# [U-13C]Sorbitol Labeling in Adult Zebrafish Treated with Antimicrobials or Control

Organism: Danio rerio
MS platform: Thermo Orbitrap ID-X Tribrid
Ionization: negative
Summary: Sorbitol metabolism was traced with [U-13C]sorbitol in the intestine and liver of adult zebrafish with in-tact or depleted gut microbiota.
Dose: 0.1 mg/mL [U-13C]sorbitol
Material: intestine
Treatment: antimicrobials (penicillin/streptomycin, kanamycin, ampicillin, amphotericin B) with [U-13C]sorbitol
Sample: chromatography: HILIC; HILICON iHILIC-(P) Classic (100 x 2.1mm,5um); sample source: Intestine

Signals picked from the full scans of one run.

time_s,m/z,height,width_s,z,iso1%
5,125.900,9.1e4,2,-,-
5,78.959,6.9e4,2,-,-
5,75.009,6.2e4,2,-,-
5,106.041,5.8e4,2,-,-
5,287.994,4.1e4,2,-,-
5,83.025,1.9e4,2,-,-
5,105.970,1.9e4,2,-,-
5,245.983,6.4e3,2,-,-
5,134.866,4.9e3,4,-,-
5,110.072,4.3e3,2,-,-
5,96.970,5.4e4,4,-,-
5,174.957,2.3e4,9,-,-
5,147.946,9.2e3,4,-,-
5,80.975,7.2e3,4,-,-
6,118.993,1.0e5,14,-,-
6,295.191,7.5e3,14,-,-
6,123.056,4.5e3,6,-,-
7,68.996,5.9e4,8,-,-
7,116.972,5.3e3,10,-,-
8,120.038,2.4e4,4,-,-
8,121.029,1.0e4,18,-,-
8,127.001,7.0e3,14,-,-
8,223.020,6.1e3,8,-,-
8,194.905,5.4e3,40,-,-
9,143.991,1.3e4,63,-,-
10,120.038,2.6e4,3,-,-
10,101.061,8.5e3,65,-,-
10,118.918,5.4e3,8,-,-
11,146.969,4.4e3,5,-,-
11,87.045,4.1e3,8,-,-
11,89.025,7.1e4,4,-,-
11,157.123,6.9e4,57,-,-
12,248.973,1.2e4,35,-,-
13,105.989,1.3e4,10,-,-
13,112.999,5.9e3,8,-,-
13,88.041,6.2e3,5,-,-
14,68.996,4.4e4,4,-,-
15,99.020,4.5e3,3,-,-
16,143.108,1.3e4,36,-,-
16,115.076,4.8e3,37,-,-
17,120.038,2.8e4,7,-,-
17,112.999,7.5e3,12,-,-
17,121.031,4.2e3,14,-,-
19,114.936,1.1e4,19,-,-
20,89.025,7.7e4,4,-,-
20,151.043,4.5e3,24,-,-
21,99.006,4.7e3,31,-,-
22,89.024,8.5e4,6,-,-
22,73.030,4.3e4,25,-,-
22,101.061,4.6e3,7,-,-
23,134.895,1.1e5,4,-,-
23,117.929,4.6e3,43,-,-
24,116.929,9.7e4,29,-,-
25,134.895,1.2e5,15,-,-
25,136.892,2.7e4,36,-,-
25,158.939,6.8e3,43,-,-
26,89.025,8.2e4,4,-,-
27,88.004,4.6e3,2,-,-
28,96.970,5.6e4,14,-,-
29,146.025,1.2e4,69,-,-
29,146.969,6.1e3,34,-,-
33,111.020,4.7e3,62,-,-
33,124.984,4.3e3,40,-,-
33,151.043,4.2e3,4,-,-
34,114.936,8.3e3,4,-,-
34,87.009,7.9e3,57,-,-
34,117.019,4.1e3,64,-,-
35,141.020,6.9e3,39,-,-
35,135.895,6.8e3,36,-,-
36,68.996,4.2e4,28,-,-
36,130.087,1.7e4,31,-,-
36,82.041,4.8e3,22,-,-
37,115.040,4.6e3,62,-,-
38,161.913,1.2e4,28,-,-
39,88.004,4.9e3,65,-,-
41,99.020,8.1e3,63,-,-
42,141.020,9.7e3,30,-,-
42,146.969,6.1e3,29,-,-
43,127.015,5.3e3,32,-,-
43,120.039,2.4e4,5,-,-
45,114.936,7.5e3,16,-,-
46,116.072,1.2e4,59,-,-
46,98.025,4.3e3,46,-,-
48,118.993,2.2e4,6,-,-
49,89.024,8.7e4,10,-,-
52,112.999,8.2e3,43,-,-
55,151.043,4.8e3,17,-,-
56,130.087,1.9e4,37,-,-
57,68.996,2.3e4,5,-,-
58,89.024,8.1e4,2,-,-
58,141.021,4.6e3,14,-,-
59,96.970,3.3e4,11,-,-
59,121.031,4.6e3,26,-,-
59,116.973,4.2e3,6,-,-
60,146.968,7.4e3,2,-,-
60,114.936,7.3e3,13,-,-
60,146.969,5.9e3,15,-,-
60,102.056,4.4e3,17,-,-
60,103.040,2.0e4,50,-,-
60,119.947,9.3e3,44,-,-
61,76.970,6.1e3,62,-,-
61,112.052,2.2e4,54,-,-
61,118.993,1.6e4,9,-,-
63,73.030,4.6e4,3,-,-
64,88.040,9.4e3,26,-,-
64,73.029,4.8e4,6,-,-
66,94.981,7.5e4,23,-,-
67,129.056,5.7e3,65,-,-
68,182.989,9.7e4,51,-,-
68,156.991,4.2e4,4,-,-
68,180.030,8.9e3,23,1,9
68,356.172,7.2e3,3,-,-
68,143.035,7.0e3,68,-,-
69,293.176,3.6e4,4,1,14
69,270.101,1.6e4,10,1,10
69,217.003,1.1e4,70,-,-
69,352.213,4.0e3,5,-,-
70,441.224,5.1e3,5,-,-
70,495.315,4.8e4,4,1,28
70,413.270,3.9e4,4,1,23
70,527.341,1.1e4,4,1,46
70,96.279,1.0e4,3,-,-
70,429.265,8.1e3,4,-,-
70,775.529,8.0e3,4,1,48
70,498.930,8.0e3,5,-,-
71,473.283,1.1e5,4,1,25
71,507.315,3.9e4,4,1,28
71,361.202,3.6e4,5,1,18
71,511.310,3.2e4,5,1,31
71,96.169,3.0e4,3,-,-
71,733.481,2.0e4,4,1,48
71,96.168,2.0e4,4,-,-
71,96.280,1.6e4,3,-,-
71,699.497,1.5e4,4,1,49
71,841.529,1.4e4,6,1,57
71,477.304,1.3e4,4,1,34
71,685.481,1.2e4,3,1,37
71,539.233,1.1e4,3,2,65
71,523.310,8.2e3,5,-,-
71,489.278,7.2e3,4,1,40
71,723.497,5.9e3,5,-,-
71,797.560,5.5e3,4,1,54
71,573.310,5.4e3,4,1,33
71,733.518,5.2e3,3,-,-
71,839.487,4.9e3,3,-,-
71,849.565,4.8e3,3,1,52
71,375.182,4.6e3,3,-,-
71,773.512,4.5e3,4,1,45
71,574.451,4.1e3,2,1,48
72,747.497,3.2e4,5,1,43
72,793.529,1.9e4,4,1,48
72,483.279,1.9e4,5,1,31
72,769.529,1.5e4,4,1,48
72,714.508,1.2e4,3,1,41
72,817.503,1.1e4,4,1,49
72,707.466,7.9e3,4,1,44
72,602.446,7.0e3,3,-,-
72,738.509,6.3e3,3,1,66
72,701.512,5.7e3,3,-,-
72,481.070,5.6e3,3,-,-
72,626.482,5.4e3,3,-,-
72,302.138,5.0e3,4,-,-
72,543.336,1.8e5,4,1,27
72,339.200,1.3e5,4,1,16
72,541.320,4.1e4,4,1,30
72,298.943,3.3e4,4,-,-
72,463.289,1.3e4,4,1,30
72,747.518,1.2e4,5,1,68
72,773.534,1.1e4,4,1,51
72,347.186,1.0e4,5,-,-
72,279.163,9.9e3,3,-,-
72,295.191,7.1e3,8,-,-
72,590.388,5.1e3,3,-,-
72,435.957,5.0e3,3,-,-
72,489.268,4.7e3,3,-,-
73,506.331,3.2e4,4,1,36
73,407.092,2.3e4,5,1,23
73,407.051,1.3e4,5,-,-
73,363.066,1.2e4,4,-,-
73,397.369,8.6e3,3,1,41
73,690.507,6.9e3,3,1,36
73,557.316,6.8e3,3,-,-
73,395.353,6.8e3,2,-,-
73,745.503,5.8e3,2,-,-
73,265.148,9.7e4,5,-,-
73,481.299,8.3e4,5,1,25
73,539.305,2.8e4,5,1,28
73,483.315,2.4e4,5,1,28
73,293.179,1.9e4,4,-,-
73,727.551,1.6e4,4,-,-
73,493.299,1.5e4,3,1,32
73,723.520,1.3e4,3,1,56
73,477.268,1.2e4,3,-,-
73,725.535,1.2e4,3,-,-
73,418.317,8.9e3,2,-,-
73,285.977,7.2e3,3,-,-
73,379.321,6.6e3,3,-,-
73,623.489,6.5e3,2,-,-
73,472.249,4.1e3,3,-,-
73,355.322,8.8e4,4,1,21
73,369.337,5.6e4,4,1,23
73,381.337,5.4e4,5,1,21
73,383.353,5.3e4,4,1,25
73,699.520,4.8e4,4,1,45
73,418.300,4.6e4,5,1,26
73,651.520,4.0e4,4,1,34
73,239.067,3.8e4,5,-,-
73,719.466,3.3e4,4,1,49
73,479.283,2.8e4,5,-,-
73,675.520,2.4e4,5,1,53
73,119.037,2.4e4,7,-,-
73,442.300,2.0e4,4,1,38
73,677.536,2.0e4,4,1,54
73,119.038,1.9e4,2,-,-
73,322.177,1.8e4,3,-,-
73,450.268,1.7e4,4,-,-
73,673.505,1.5e4,3,-,-
73,444.315,1.5e4,3,-,-
73,703.551,1.4e4,4,-,-
73,379.060,1.2e4,3,-,-
73,298.156,1.1e4,4,-,-
73,679.551,1.0e4,3,-,-
73,119.038,8.4e3,3,-,-
73,680.555,8.1e3,1,-,-
73,285.116,8.0e3,4,-,-
73,409.369,7.7e3,3,-,-
73,472.346,6.9e3,3,-,-
73,426.268,6.6e3,2,-,-
73,367.321,6.1e3,2,-,-
73,703.471,5.7e3,3,-,-
73,449.185,5.1e3,3,-,-
73,705.486,4.2e3,2,-,-
74,390.268,3.4e4,4,-,-
74,239.059,1.8e4,8,-,-
74,165.040,1.7e4,4,-,-
74,377.197,1.6e4,3,-,-
74,249.149,1.4e4,3,-,-
74,634.541,9.5e3,2,-,-
74,319.158,5.3e3,4,-,-
74,399.184,5.0e3,3,-,-
74,390.232,6.8e4,5,-,-
74,365.342,3.8e4,5,-,-
74,121.039,1.2e4,6,-,-
74,437.236,1.0e4,3,-,-
75,461.364,6.8e4,5,1,38
75,445.369,4.6e4,5,-,-
75,438.268,3.3e4,5,-,-
75,537.379,1.9e4,7,-,-
75,522.326,1.4e4,3,-,-
75,402.268,1.4e4,4,-,-
75,448.253,9.0e3,3,-,-
75,337.311,1.5e5,5,1,28
75,321.174,1.1e5,5,-,-
75,284.246,8.7e4,5,-,-
75,295.122,7.6e4,3,-,-
75,297.153,6.8e4,4,-,-
75,355.264,6.6e4,4,-,-
75,349.274,5.3e4,3,1,33
75,364.213,3.8e4,4,-,-
75,489.395,3.1e4,5,-,-
75,341.306,3.1e4,5,-,-
75,429.374,2.7e4,2,-,-
75,416.284,2.6e4,6,-,-
75,475.379,2.1e4,4,-,-
75,299.259,2.1e4,5,-,-
75,339.327,2.0e4,3,-,-
75,493.263,1.9e4,3,-,-
75,335.296,1.8e4,4,-,-
75,596.527,1.3e4,3,-,-
76,388.253,1.3e5,5,1,25
76,432.221,1.0e5,6,1,26
76,436.253,9.0e4,6,1,27
76,410.237,7.3e4,5,1,31
76,412.253,6.0e4,4,-,-
76,423.221,5.9e4,4,-,-
76,657.489,5.8e4,4,1,56
76,173.423,5.1e4,2,-,-
76,365.206,4.7e4,4,-,-
76,409.236,3.8e4,3,-,-
76,522.289,3.3e4,5,-,-
76,361.225,3.0e4,4,-,-
76,384.221,2.9e4,4,-,-
76,495.279,2.9e4,7,-,-
76,243.070,2.3e4,4,-,-
76,82.312,1.6e4,5,-,-
76,348.221,1.5e4,4,-,-
76,417.322,9.7e4,5,-,-
76,81.808,7.8e4,5,-,-
76,358.206,7.3e4,4,-,-
76,357.280,6.6e4,5,1,38
76,191.180,3.0e4,4,-,-
76,356.267,2.8e4,4,-,-
76,372.221,2.7e4,6,-,-
76,297.279,2.5e4,4,-,-
76,334.205,2.4e4,5,-,-
76,82.059,2.4e4,5,-,-
76,394.205,2.4e4,6,-,-
76,437.291,2.3e4,3,-,-
76,81.934,1.6e4,5,-,-
76,82.313,1.5e4,4,-,-
76,541.303,1.3e4,10,-,-
76,101.024,1.1e4,5,-,-
76,363.210,1.4e5,4,-,-
76,382.206,6.8e4,5,1,20
76,631.473,6.7e4,3,1,50
76,556.295,6.0e4,5,1,36
76,454.263,4.7e4,7,-,-
76,559.331,4.6e4,5,1,47
76,344.190,4.0e4,5,-,-
76,82.060,3.4e4,4,-,-
76,370.205,2.7e4,5,-,-
76,478.263,2.6e4,4,-,-
76,443.337,2.4e4,4,-,-
76,376.252,2.2e4,5,-,-
76,321.243,1.8e4,4,-,-
76,436.243,1.6e4,7,-,-
76,282.242,1.6e4,4,-,-
76,365.225,1.5e4,5,-,-
76,446.372,1.4e4,6,-,-
77,406.206,1.5e5,6,1,21
77,461.291,1.3e5,5,1,23
77,360.221,9.2e4,4,-,-
77,81.809,9.1e4,5,-,-
77,315.233,7.4e4,5,1,20
77,629.457,6.5e4,4,1,52
77,609.489,5.8e4,3,1,44
77,311.295,3.8e4,6,-,-
77,341.269,3.6e4,4,-,-
77,378.175,3.4e4,2,-,-
77,435.275,2.8e4,4,-,-
77,352.136,2.7e4,5,-,-
77,581.458,2.6e4,4,-,-
77,523.391,2.4e4,7,-,-
77,315.209,2.2e4,3,-,-
77,346.206,2.0e4,7,-,-
77,327.484,1.9e4,5,-,-
77,585.489,1.7e4,2,-,-
77,70.312,1.6e4,5,-,-
77,317.248,1.6e4,6,-,-
77,611.504,1.5e4,2,-,-
77,422.237,1.4e4,6,-,-
77,562.491,1.3e4,4,-,-
77,420.278,1.3e4,7,-,-
77,171.102,1.2e4,4,-,-
77,70.059,1.0e4,4,-,-
77,607.473,1.3e5,4,1,38
77,380.190,1.0e5,7,1,29
77,267.233,9.3e4,4,1,21
77,452.248,7.2e4,7,1,22
77,173.424,6.5e4,7,-,-
77,356.190,5.7e4,4,-,-
77,423.252,4.6e4,2,-,-
77,295.264,4.2e4,4,-,-
77,497.294,3.7e4,5,-,-
77,339.254,3.2e4,3,-,-
77,500.232,2.5e4,4,-,-
77,437.268,2.5e4,4,-,-
77,418.263,2.3e4,2,-,-
77,284.239,2.3e4,6,-,-
77,285.250,2.2e4,5,-,-
77,341.248,2.0e4,6,-,-
77,75.305,1.8e4,5,-,-
77,75.304,1.7e4,4,-,-
77,70.313,1.7e4,6,-,-
77,209.085,1.4e4,2,-,-
77,289.217,1.4e4,4,-,-
77,75.809,1.2e4,3,-,-
78,354.174,1.7e5,7,1,23
78,415.307,1.2e5,5,1,22
78,330.174,9.3e4,6,-,-
78,275.201,8.9e4,4,-,-
78,269.248,8.9e4,5,-,-
78,271.228,8.1e4,6,1,26
78,559.473,5.5e4,4,-,-
78,69.809,4.9e4,4,-,-
78,540.300,4.5e4,8,-,-
78,318.174,4.1e4,4,-,-
78,583.473,3.7e4,4,-,-
78,69.808,3.3e4,5,-,-
78,399.348,3.3e4,9,-,-
78,374.237,3.1e4,6,-,-
78,325.218,3.0e4,4,-,-
78,315.254,2.8e4,5,-,-
78,75.452,2.6e4,4,-,-
78,387.275,2.2e4,5,-,-
78,418.325,2.1e4,4,-,-
78,371.317,1.9e4,4,-,-
78,341.178,1.7e4,2,-,-
78,605.458,1.2e4,4,-,-
78,242.176,1.1e4,7,-,-
78,605.406,6.2e4,7,1,53
78,416.022,5.9e4,5,-,-
78,561.489,3.6e4,4,-,-
78,265.217,2.4e4,5,-,-
78,257.139,2.1e4,6,-,-
78,432.278,1.8e4,6,-,-
78,70.060,1.3e4,3,-,-
78,343.227,3.2e4,4,-,-
78,247.170,2.0e4,4,-,-
78,406.263,2.0e4,5,-,-
